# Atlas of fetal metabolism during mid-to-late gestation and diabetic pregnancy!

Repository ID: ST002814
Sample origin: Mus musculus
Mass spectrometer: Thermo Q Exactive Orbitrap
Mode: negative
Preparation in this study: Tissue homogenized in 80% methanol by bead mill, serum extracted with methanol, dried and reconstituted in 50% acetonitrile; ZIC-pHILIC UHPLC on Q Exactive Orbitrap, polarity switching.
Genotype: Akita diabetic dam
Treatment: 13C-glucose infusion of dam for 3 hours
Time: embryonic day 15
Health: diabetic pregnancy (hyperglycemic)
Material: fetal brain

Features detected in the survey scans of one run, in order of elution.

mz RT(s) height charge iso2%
94.9686 1470 2.3e4 - -
77.0130 1470 1.5e4 - -
96.9760 1481 7.7e4 - -
184.9315 1485 4.4e4 - -
182.9361 1488 1.5e5 - -
182.8944 1488 5.8e4 - -
184.9851 1488 3.2e4 - -
182.9815 1488 2.8e4 - -
182.9939 1492 4.6e4 - -
183.0271 1495 1.4e5 - -
185.0253 1495 4.8e4 - -
184.8918 1495 4.1e4 - -
182.9260 1495 2.0e4 - -
302.9272 1499 3.5e4 - -
166.0596 1499 1.7e4 - -
77.0130 1499 1.5e4 - -
182.9910 1521 1.4e5 - -
96.9760 1521 5.9e4 - -
182.9293 1524 5.4e4 - -
184.9249 1524 1.7e4 - -
184.8938 1528 4.9e4 - -
167.0524 1532 1.8e4 - -
182.9354 1539 1.4e5 - -
184.9318 1539 4.5e4 - -
182.9873 1546 1.0e5 - -
166.0602 1546 1.8e4 - -
182.9989 1550 4.2e4 - -
166.0457 1550 1.8e4 - -
182.9555 1560 1.4e5 - -
184.9516 1560 4.4e4 - -
166.1109 1560 1.7e4 - -
79.9555 1564 2.5e4 - -
167.0524 1568 1.8e4 - -
184.9427 1571 1.5e4 - -
184.9514 1575 4.3e4 - -
94.9693 1575 1.6e4 - -
169.0858 1578 1.6e4 - -
182.9831 1578 1.5e4 - -
182.9309 1582 4.9e4 - -
184.9890 1582 4.3e4 - -
166.0603 1589 1.7e4 - -
184.9940 1589 1.7e4 - -
182.9961 1593 4.8e4 - -
167.0524 1593 2.0e4 - -
106.0396 1596 1.8e4 - -
166.0773 1600 2.3e4 - -
183.0275 1603 1.5e5 - -
182.9889 1603 1.3e5 - -
184.9862 1603 4.7e4 - -
77.0130 1603 1.5e4 - -
182.8992 1610 1.1e5 - -
182.8965 1621 1.3e5 - -
184.9319 1624 4.4e4 - -
166.0452 1624 1.6e4 - -
182.9797 1631 4.2e4 - -
182.9415 1631 2.6e4 - -
167.0523 1635 2.0e4 - -
184.9714 1638 1.5e4 - -
185.0290 1642 3.0e4 - -
166.1117 1642 1.5e4 - -
182.8988 1663 1.2e5 - -
182.9467 1663 4.0e4 - -
